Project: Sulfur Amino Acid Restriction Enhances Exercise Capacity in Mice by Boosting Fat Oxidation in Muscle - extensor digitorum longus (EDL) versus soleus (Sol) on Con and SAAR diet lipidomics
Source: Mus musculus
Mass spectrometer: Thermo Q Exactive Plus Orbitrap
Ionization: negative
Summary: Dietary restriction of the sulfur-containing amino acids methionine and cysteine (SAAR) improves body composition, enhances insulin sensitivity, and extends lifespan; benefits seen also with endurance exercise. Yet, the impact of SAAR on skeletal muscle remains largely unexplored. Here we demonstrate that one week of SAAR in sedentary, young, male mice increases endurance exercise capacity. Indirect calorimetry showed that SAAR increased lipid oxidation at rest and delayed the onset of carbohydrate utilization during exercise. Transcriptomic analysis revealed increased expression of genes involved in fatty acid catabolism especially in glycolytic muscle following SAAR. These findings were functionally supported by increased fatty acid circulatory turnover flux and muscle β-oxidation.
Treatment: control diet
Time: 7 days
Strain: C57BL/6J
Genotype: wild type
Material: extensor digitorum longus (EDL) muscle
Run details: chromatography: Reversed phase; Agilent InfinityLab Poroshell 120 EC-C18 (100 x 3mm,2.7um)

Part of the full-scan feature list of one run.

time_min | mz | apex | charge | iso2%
6.95 | 251.165 | 1.2e6 | 1 | -
6.99 | 207.139 | 5.3e6 | 1 | -
6.99 | 241.181 | 2.8e6 | 1 | -
6.99 | 525.250 | 2.0e6 | 1 | -
6.99 | 257.176 | 1.8e6 | 1 | -
6.99 | 209.155 | 1.6e6 | 1 | -
7.02 | 341.234 | 2.9e6 | 1 | -
7.02 | 416.022 | 2.3e6 | - | -
7.02 | 353.197 | 1.6e6 | 1 | -
7.04 | 239.129 | 1.7e7 | 1 | 1
7.04 | 219.103 | 6.6e6 | 1 | -
7.11 | 253.181 | 2.0e6 | 1 | -
7.13 | 293.176 | 1.5e7 | 1 | 2
7.13 | 263.165 | 3.2e6 | 1 | -
7.13 | 311.223 | 2.8e6 | - | -
7.13 | 299.165 | 2.3e6 | 1 | -
7.13 | 221.155 | 2.1e6 | 1 | -
7.13 | 395.244 | 1.7e6 | 1 | -
7.13 | 496.065 | 1.7e6 | 1 | 93
7.13 | 401.302 | 1.3e6 | 1 | -
7.13 | 207.103 | 1.0e6 | - | -
7.16 | 265.148 | 7.3e7 | 1 | 5
7.16 | 335.223 | 2.4e7 | 1 | 2
7.16 | 236.106 | 3.1e6 | 1 | -
7.16 | 315.197 | 2.6e6 | 1 | -
7.16 | 371.199 | 2.0e6 | 1 | 31
7.16 | 295.155 | 1.4e6 | 1 | -
7.16 | 355.249 | 1.0e6 | 1 | -
7.18 | 297.153 | 2.6e7 | 1 | 5
7.18 | 313.239 | 2.1e6 | 1 | -
7.20 | 255.197 | 2.7e7 | 1 | 1
7.20 | 341.176 | 1.8e6 | 1 | -
7.22 | 285.150 | 2.0e6 | 1 | -
7.22 | 271.192 | 1.5e6 | 1 | -
7.22 | 327.254 | 1.3e6 | 1 | -
7.22 | 257.212 | 1.2e6 | 1 | -
7.25 | 327.197 | 1.3e6 | 1 | -
7.25 | 323.223 | 1.2e6 | 1 | -
7.27 | 313.181 | 1.7e6 | 1 | -
7.29 | 333.207 | 3.3e6 | 1 | -
7.29 | 329.213 | 1.7e6 | 1 | -
7.32 | 309.174 | 6.6e6 | 1 | -
7.32 | 387.158 | 2.7e6 | 1 | 31
7.32 | 255.080 | 2.7e6 | 1 | 33
7.34 | 337.239 | 5.5e6 | 1 | 3
7.36 | 285.207 | 3.3e6 | 1 | 3
7.36 | 279.164 | 2.1e6 | 1 | -
7.36 | 273.090 | 1.2e6 | 1 | 33
7.39 | 249.150 | 7.2e6 | 1 | -
7.39 | 325.239 | 4.0e6 | 1 | 3
7.39 | 353.201 | 2.7e6 | 1 | -
7.39 | 397.227 | 1.3e6 | 1 | -
7.41 | 311.169 | 1.4e7 | 1 | 5
7.41 | 421.227 | 1.3e7 | 1 | 3
7.43 | 313.079 | 1.5e6 | - | -
7.43 | 297.047 | 1.1e6 | - | -
7.46 | 319.228 | 3.5e6 | 1 | -
7.50 | 401.187 | 3.2e6 | 1 | 4
7.50 | 299.223 | 1.3e6 | 1 | -
7.55 | 383.281 | 2.6e6 | 1 | -
7.57 | 275.165 | 2.6e6 | 1 | -
7.57 | 267.197 | 1.4e6 | 1 | -
7.60 | 355.286 | 1.6e6 | 1 | -
7.62 | 325.185 | 2.4e7 | 1 | 5
7.62 | 293.179 | 4.6e6 | - | -
7.62 | 283.228 | 2.2e6 | 1 | -
7.62 | 371.200 | 1.2e6 | 1 | 32
7.69 | 315.197 | 4.5e6 | 1 | -
7.69 | 271.228 | 3.9e6 | - | -
7.69 | 353.270 | 1.1e6 | 1 | -
7.71 | 388.156 | 3.3e6 | 1 | 3
7.71 | 301.181 | 1.8e6 | 1 | -
7.74 | 295.228 | 1.8e6 | 1 | -
7.76 | 233.155 | 8.0e7 | 1 | 1
7.78 | 247.170 | 8.7e6 | 1 | -
7.78 | 331.192 | 2.4e6 | 1 | -
7.81 | 313.181 | 6.3e7 | 1 | 2
7.81 | 297.244 | 2.2e7 | 1 | 2
7.81 | 277.181 | 6.7e6 | 1 | 2
7.81 | 395.184 | 2.3e6 | 1 | -
7.81 | 474.023 | 1.8e6 | 1 | 94
7.83 | 275.165 | 6.3e6 | 1 | -
7.83 | 299.259 | 1.2e6 | 1 | -
7.85 | 345.207 | 1.1e7 | 1 | 3
7.88 | 339.200 | 9.7e6 | 1 | 5
7.88 | 327.197 | 2.4e6 | 1 | -
7.90 | 249.150 | 1.6e6 | 1 | -
7.92 | 269.212 | 9.9e6 | 1 | 2
7.92 | 327.254 | 4.1e6 | 1 | 2
7.95 | 367.286 | 3.1e6 | 1 | -
7.97 | 311.260 | 4.3e6 | 1 | 2
7.97 | 273.135 | 1.5e6 | 1 | 6
8.02 | 626.347 | 3.5e6 | 1 | 7
8.02 | 602.347 | 1.8e6 | 1 | 7
8.04 | 255.233 | 2.7e6 | 1 | -
8.06 | 317.212 | 6.8e6 | 1 | 3
8.09 | 341.270 | 1.8e6 | 1 | -
8.11 | 578.347 | 6.1e6 | 1 | 7
8.11 | 425.328 | 1.6e6 | 1 | -
8.13 | 521.363 | 2.1e7 | 1 | 3
8.16 | 524.278 | 5.1e6 | 1 | 6
8.18 | 327.197 | 2.1e6 | 1 | -
8.18 | 397.333 | 1.0e6 | 1 | -
8.23 | 281.249 | 1.7e6 | 1 | -
8.25 | 685.397 | 1.5e6 | 1 | -
8.27 | 257.155 | 1.6e7 | 1 | 1
8.27 | 331.192 | 4.9e6 | 1 | 2
8.27 | 221.155 | 3.0e6 | 1 | -
8.27 | 325.275 | 1.4e6 | 1 | -
8.30 | 299.259 | 6.2e6 | 1 | 2
8.30 | 315.254 | 2.4e6 | 1 | -
8.32 | 250.145 | 1.1e7 | 1 | 1
8.37 | 554.347 | 5.9e7 | 1 | 6
8.37 | 480.310 | 3.1e6 | 1 | 5
8.37 | 636.350 | 2.4e6 | 1 | -
8.37 | 307.228 | 1.3e6 | 1 | -
8.37 | 530.302 | 1.2e6 | 1 | 30
8.39 | 473.283 | 4.8e6 | 1 | 5
8.39 | 223.028 | 3.8e6 | 1 | 9
8.39 | 239.060 | 1.1e6 | - | -
8.44 | 329.176 | 3.8e6 | 1 | 2
8.44 | 337.275 | 1.2e6 | 1 | -
8.48 | 452.279 | 2.8e6 | 1 | 5
8.48 | 249.150 | 2.6e6 | 1 | -
8.51 | 345.207 | 1.1e6 | 1 | -
8.53 | 339.291 | 1.4e7 | 1 | 3
8.55 | 297.244 | 1.5e7 | 1 | 2
8.55 | 580.362 | 6.2e6 | 1 | 6
8.60 | 369.301 | 3.0e6 | 1 | 4
8.60 | 321.244 | 1.5e6 | 1 | -
8.65 | 409.333 | 1.5e6 | 1 | -
8.72 | 353.306 | 2.5e6 | 1 | -
8.74 | 213.186 | 2.7e6 | 1 | -
8.77 | 319.228 | 8.1e6 | 1 | 3
8.77 | 271.171 | 6.9e6 | 1 | 2
8.77 | 383.317 | 1.1e6 | 1 | -
8.81 | 269.213 | 6.6e6 | 1 | 1
8.81 | 377.234 | 1.4e6 | 1 | -
8.89 | 436.284 | 2.0e6 | 1 | 3
8.91 | 504.266 | 1.3e6 | 1 | 6
9.03 | 223.029 | 1.8e6 | - | -
9.05 | 271.228 | 2.3e6 | 1 | -
9.05 | 685.397 | 1.3e6 | 1 | 11
9.05 | 315.197 | 1.0e6 | 1 | -
9.10 | 462.300 | 1.6e6 | 1 | -
9.19 | 582.378 | 3.7e7 | 1 | 7
9.19 | 664.381 | 1.8e6 | 1 | 8
9.19 | 508.341 | 1.6e6 | 1 | 7
9.26 | 213.186 | 2.6e6 | 1 | -
9.29 | 461.291 | 1.1e6 | - | -
9.31 | 297.186 | 1.1e7 | 1 | 2
9.36 | 381.338 | 9.1e6 | 1 | 3
9.36 | 480.310 | 4.1e6 | 1 | 4
9.36 | 751.577 | 1.1e6 | 1 | 37
9.36 | 778.596 | 1.0e6 | 1 | 14
9.38 | 411.348 | 1.8e6 | 1 | 4
9.48 | 285.186 | 3.8e6 | 1 | -
9.48 | 255.176 | 2.0e6 | 1 | -
9.48 | 928.556 | 1.3e6 | 1 | -
9.48 | 317.212 | 1.1e6 | 1 | -
9.48 | 367.189 | 1.1e6 | 1 | -
9.50 | 655.422 | 5.4e6 | 1 | 10
9.50 | 451.379 | 1.5e6 | 1 | -
9.52 | 691.399 | 2.6e6 | 1 | 32
9.52 | 718.417 | 1.6e6 | 1 | 12
9.52 | 955.630 | 1.2e6 | 1 | 28
9.52 | 607.377 | 1.1e6 | 1 | -
9.55 | 299.202 | 3.8e8 | 1 | 2
9.55 | 621.393 | 1.6e7 | 1 | 10
9.55 | 381.205 | 1.3e7 | 1 | 3
9.55 | 241.217 | 4.3e6 | 1 | -
9.55 | 599.411 | 3.6e6 | 1 | 10
9.55 | 633.392 | 2.0e6 | 1 | -
9.55 | 357.160 | 1.8e6 | 1 | 36
9.55 | 395.189 | 1.8e6 | 1 | 15
9.55 | 384.179 | 1.7e6 | 1 | -
9.55 | 421.226 | 1.6e6 | 1 | -
9.55 | 943.583 | 1.3e6 | 1 | 20
9.57 | 311.202 | 2.3e7 | 1 | 3
9.57 | 395.353 | 2.6e6 | 1 | -
9.57 | 293.176 | 1.1e6 | 1 | -
9.59 | 299.034 | 2.7e6 | 1 | -
9.59 | 425.363 | 1.3e6 | 1 | -
9.59 | 629.479 | 1.2e6 | 1 | -
9.64 | 487.328 | 1.3e6 | 1 | -
9.66 | 635.408 | 4.7e6 | 1 | 9
9.66 | 613.427 | 1.5e6 | 1 | -
9.69 | 313.217 | 2.7e8 | 1 | 3
9.69 | 649.424 | 1.1e7 | 1 | 12
9.69 | 627.442 | 5.2e6 | 1 | 12
9.69 | 409.205 | 1.5e6 | 1 | 12
9.69 | 371.176 | 1.3e6 | 1 | 31
9.69 | 398.195 | 1.1e6 | 1 | -
9.71 | 395.220 | 9.7e6 | 1 | 4
9.73 | 643.494 | 1.2e6 | 1 | -
9.76 | 297.244 | 1.1e7 | 1 | 2
9.78 | 227.202 | 4.5e7 | 1 | 1
9.78 | 309.205 | 1.2e6 | 1 | -
9.80 | 464.314 | 1.8e6 | 1 | -
9.85 | 313.396 | 1.8e6 | 1 | -
9.87 | 637.424 | 3.4e6 | 1 | 11
9.90 | 325.217 | 2.1e6 | 1 | -
9.90 | 277.217 | 1.6e6 | 1 | -
9.90 | 313.036 | 1.2e6 | 1 | -
9.99 | 739.657 | 2.0e7 | 1 | 13
9.99 | 742.632 | 1.9e7 | 1 | 12
9.99 | 715.613 | 1.6e7 | 1 | 34
9.99 | 839.619 | 2.7e6 | 1 | -
9.99 | 981.860 | 1.7e6 | 1 | 28
9.99 | 625.424 | 1.6e6 | 1 | 10
9.99 | 603.442 | 1.1e6 | 1 | 10
10.04 | 299.259 | 3.4e6 | 1 | -
10.06 | 301.217 | 1.1e8 | 1 | 2
10.06 | 383.220 | 4.6e6 | 1 | 3
10.08 | 759.626 | 5.8e7 | 1 | 13
10.08 | 762.600 | 4.8e7 | 1 | 13
10.08 | 735.582 | 3.9e7 | 1 | 36
10.08 | 253.217 | 6.8e6 | 1 | -
10.08 | 859.587 | 6.3e6 | 1 | 22
10.08 | 745.610 | 1.6e6 | 1 | 12
10.31 | 423.385 | 6.4e6 | 1 | 5
10.31 | 453.395 | 1.3e6 | 1 | 4
10.34 | 241.217 | 1.7e7 | 1 | 1
10.43 | 327.233 | 1.8e7 | 1 | 3
10.48 | 279.233 | 1.7e7 | 1 | 2
10.60 | 381.229 | 1.2e7 | 1 | 5
10.60 | 441.250 | 8.2e6 | 1 | 4
10.60 | 417.206 | 3.3e6 | 1 | 35
10.62 | 395.244 | 1.3e6 | 1 | 5
10.62 | 449.255 | 1.3e6 | 1 | -
10.64 | 685.470 | 2.3e6 | 1 | 17
10.64 | 790.632 | 1.1e6 | 1 | 16
10.67 | 787.657 | 1.2e6 | 1 | 12
10.71 | 267.233 | 1.0e6 | 1 | -
10.74 | 283.264 | 5.3e6 | 1 | 2
10.76 | 303.233 | 9.2e7 | 1 | 2
10.76 | 385.236 | 5.2e6 | 1 | 3
10.76 | 329.249 | 3.5e6 | 1 | -
10.76 | 629.456 | 1.2e6 | 1 | 12
10.81 | 848.566 | 2.7e6 | 1 | -
10.83 | 581.455 | 1.9e6 | 1 | -
10.83 | 417.322 | 1.7e6 | 1 | -
10.85 | 559.473 | 2.9e6 | 1 | 9
10.85 | 613.541 | 1.0e6 | 1 | -
10.85 | 256.102 | 1.0e6 | - | -
10.88 | 935.875 | 1.2e6 | 1 | -
10.90 | 255.233 | 9.4e8 | 1 | 1
10.90 | 511.473 | 1.5e7 | 1 | 7
10.90 | 955.844 | 6.7e6 | 1 | 24
10.90 | 533.455 | 5.2e6 | 1 | 6
10.90 | 416.074 | 4.1e6 | 1 | 105
10.90 | 615.458 | 2.2e6 | 1 | 6
10.90 | 265.148 | 2.1e6 | 1 | -
10.90 | 421.226 | 2.1e6 | 1 | -
10.90 | 305.249 | 1.7e6 | 1 | -
10.90 | 420.068 | 1.4e6 | 1 | -
10.90 | 293.176 | 1.1e6 | 1 | -
10.92 | 337.236 | 2.1e7 | 1 | 3
10.92 | 419.239 | 1.9e6 | 1 | -
10.95 | 945.573 | 1.6e6 | 1 | -
11.04 | 297.280 | 4.0e6 | 1 | -
11.04 | 896.566 | 3.6e6 | 1 | -
11.04 | 880.571 | 1.0e6 | 1 | 14
11.06 | 267.233 | 1.8e6 | 1 | -
11.11 | 341.270 | 1.1e6 | 1 | -
11.13 | 872.566 | 1.3e6 | 1 | -
11.18 | 281.249 | 4.0e7 | 1 | 2
11.18 | 363.252 | 1.1e6 | 1 | -
11.20 | 317.249 | 3.0e6 | 1 | 2
11.20 | 794.498 | 1.2e6 | 1 | -
11.25 | 400.322 | 1.7e6 | 1 | 4
11.35 | 465.431 | 4.4e6 | 1 | 5
11.37 | 358.312 | 1.2e6 | 1 | -
11.37 | 331.265 | 1.2e6 | 1 | -
11.46 | 269.249 | 5.6e7 | 1 | 2
11.49 | 351.252 | 1.7e6 | 1 | -
11.84 | 295.264 | 1.2e6 | 1 | -
11.89 | 455.248 | 1.7e7 | 1 | 9
11.89 | 491.224 | 2.5e6 | 1 | 40
11.96 | 325.311 | 4.2e6 | 1 | -
12.00 | 565.243 | 1.2e6 | 1 | 50
12.03 | 529.266 | 8.6e6 | 1 | 17
12.03 | 444.106 | 4.3e6 | 1 | -
12.03 | 447.271 | 2.1e6 | - | -
12.03 | 895.770 | 1.7e6 | 1 | 11
12.03 | 458.145 | 1.0e6 | - | -
12.05 | 283.264 | 1.5e9 | 1 | 2
12.05 | 567.536 | 9.2e7 | 1 | 8
12.05 | 365.267 | 2.3e7 | 1 | 2
12.05 | 311.169 | 1.2e7 | 1 | 4
12.05 | 325.184 | 1.2e7 | 1 | 4
12.05 | 589.518 | 1.1e7 | 1 | 8
12.05 | 983.875 | 1.0e7 | 1 | 21
12.05 | 339.200 | 9.0e6 | 1 | 2
12.05 | 297.153 | 7.0e6 | 1 | 4
12.05 | 265.148 | 7.0e6 | 1 | 2
12.05 | 421.226 | 6.9e6 | 1 | -
12.05 | 739.657 | 3.9e6 | - | -
12.05 | 671.521 | 3.8e6 | 1 | 13
12.05 | 945.574 | 1.9e6 | 1 | 25
12.05 | 963.907 | 1.8e6 | 1 | 30
12.05 | 309.174 | 1.7e6 | - | -
12.05 | 383.190 | 1.5e6 | 1 | -
12.05 | 293.177 | 1.5e6 | - | -
12.05 | 461.144 | 1.4e6 | 1 | 41
12.05 | 389.268 | 1.3e6 | - | -
12.07 | 284.118 | 1.8e6 | - | -
12.07 | 448.099 | 1.2e6 | 1 | -
12.07 | 459.143 | 1.2e6 | - | -
12.07 | 353.200 | 1.1e6 | - | -
12.10 | 497.079 | 1.7e6 | 1 | 77
12.12 | 446.103 | 3.6e6 | - | -
12.12 | 654.302 | 3.0e6 | 1 | -
12.14 | 283.413 | 6.0e6 | 1 | -
12.21 | 822.529 | 1.7e6 | 1 | 17
12.21 | 695.631 | 1.5e6 | 1 | -
12.21 | 698.606 | 1.2e6 | 1 | 11
12.24 | 339.327 | 3.2e6 | 1 | 3
12.24 | 883.534 | 1.5e6 | 1 | 16
12.24 | 369.301 | 1.3e6 | 1 | -
12.26 | 311.296 | 7.0e6 | 1 | 2
12.26 | 309.280 | 2.8e6 | 1 | -
12.26 | 745.503 | 2.6e6 | 1 | 11
12.28 | 736.514 | 4.4e6 | 1 | 10
12.31 | 715.600 | 6.7e6 | 1 | 21
12.33 | 718.575 | 6.5e6 | 1 | 12
12.33 | 691.556 | 4.9e6 | 1 | 34
12.33 | 537.489 | 1.0e6 | 1 | 7
12.35 | 373.313 | 2.6e6 | 1 | -
12.35 | 804.519 | 1.1e6 | 1 | -
12.38 | 786.530 | 2.6e6 | 1 | 13
12.40 | 507.478 | 3.8e6 | 1 | 6
12.40 | 654.303 | 3.4e6 | 1 | 5
12.45 | 386.343 | 4.0e6 | 1 | 4
12.45 | 759.570 | 2.3e6 | 1 | 12
12.47 | 820.514 | 1.6e6 | 1 | -
12.59 | 762.530 | 1.6e7 | 1 | 12
12.59 | 721.503 | 1.2e6 | 1 | 10
12.61 | 860.545 | 2.0e6 | - | -
12.63 | 297.280 | 1.6e7 | 1 | 2
12.63 | 747.566 | 1.6e6 | 1 | 11
12.66 | 915.599 | 2.7e6 | 1 | 21
12.66 | 672.293 | 2.5e6 | 1 | 5
12.66 | 951.576 | 1.0e6 | 1 | 47
12.68 | 741.616 | 2.0e6 | - | -
12.68 | 744.590 | 1.6e6 | 1 | -
12.70 | 777.577 | 2.9e6 | 1 | 16
12.75 | 747.519 | 1.3e7 | 1 | 12
12.77 | 786.529 | 2.5e6 | 1 | -
12.77 | 750.530 | 1.4e6 | 1 | 8
12.82 | 861.549 | 1.8e6 | - | -
12.84 | 909.549 | 1.1e7 | 1 | -
12.84 | 457.369 | 1.5e6 | 1 | -
12.84 | 839.619 | 1.0e6 | 1 | 27
12.87 | 885.550 | 2.3e7 | 1 | 23
12.87 | 860.590 | 1.7e6 | - | -
12.89 | 836.545 | 5.1e7 | 1 | -
12.89 | 788.545 | 2.1e7 | 1 | 13
12.89 | 762.601 | 1.6e7 | 1 | 13
12.89 | 742.633 | 3.2e6 | - | -
12.89 | 918.547 | 1.4e6 | 1 | -
12.94 | 812.545 | 1.1e7 | 1 | -
12.94 | 859.587 | 2.8e6 | - | -
12.98 | 459.327 | 2.1e6 | 1 | 6
13.01 | 834.529 | 2.0e7 | 1 | -
13.03 | 911.564 | 2.9e6 | 1 | 20
13.05 | 734.310 | 2.8e6 | 1 | 6
13.05 | 776.545 | 2.3e6 | 1 | 12
13.08 | 726.637 | 1.0e7 | 1 | 13
13.08 | 823.624 | 1.7e6 | 1 | -
13.08 | 773.534 | 1.5e6 | 1 | 16
13.10 | 723.663 | 2.9e7 | 1 | 12
13.10 | 699.618 | 1.0e7 | 1 | 36
13.10 | 944.563 | 1.6e6 | 1 | -
13.10 | 709.647 | 1.2e6 | 1 | 14
13.12 | 862.560 | 7.6e7 | 1 | -
13.12 | 761.582 | 3.7e7 | 1 | -
13.12 | 367.358 | 4.2e6 | 1 | 3
13.12 | 818.534 | 2.5e6 | 1 | 16
13.12 | 932.601 | 1.4e6 | 1 | 15
13.14 | 734.477 | 5.5e6 | 1 | -
13.14 | 832.549 | 3.1e6 | 1 | -
13.14 | 826.537 | 1.8e6 | 1 | 21
13.14 | 808.492 | 1.3e6 | 1 | 14
13.17 | 838.560 | 1.9e7 | 1 | -
13.17 | 672.293 | 9.0e6 | 1 | 5
13.17 | 784.492 | 7.3e6 | 1 | 13
13.19 | 743.631 | 9.0e7 | 1 | 14
13.19 | 729.615 | 2.3e6 | 1 | 13
13.21 | 311.296 | 9.9e7 | 1 | 2
13.21 | 746.605 | 3.5e7 | 1 | 13
13.21 | 719.587 | 3.2e7 | 1 | 35
13.21 | 843.592 | 5.7e6 | 1 | 25
13.21 | 995.912 | 5.3e6 | 1 | 24
13.21 | 797.602 | 2.0e6 | 1 | 16
13.21 | 393.299 | 1.2e6 | 1 | -
13.26 | 764.544 | 7.3e7 | 1 | 12
13.26 | 848.544 | 3.6e6 | 1 | -
13.28 | 846.547 | 1.6e6 | 1 | -
13.31 | 814.560 | 3.3e7 | 1 | 14
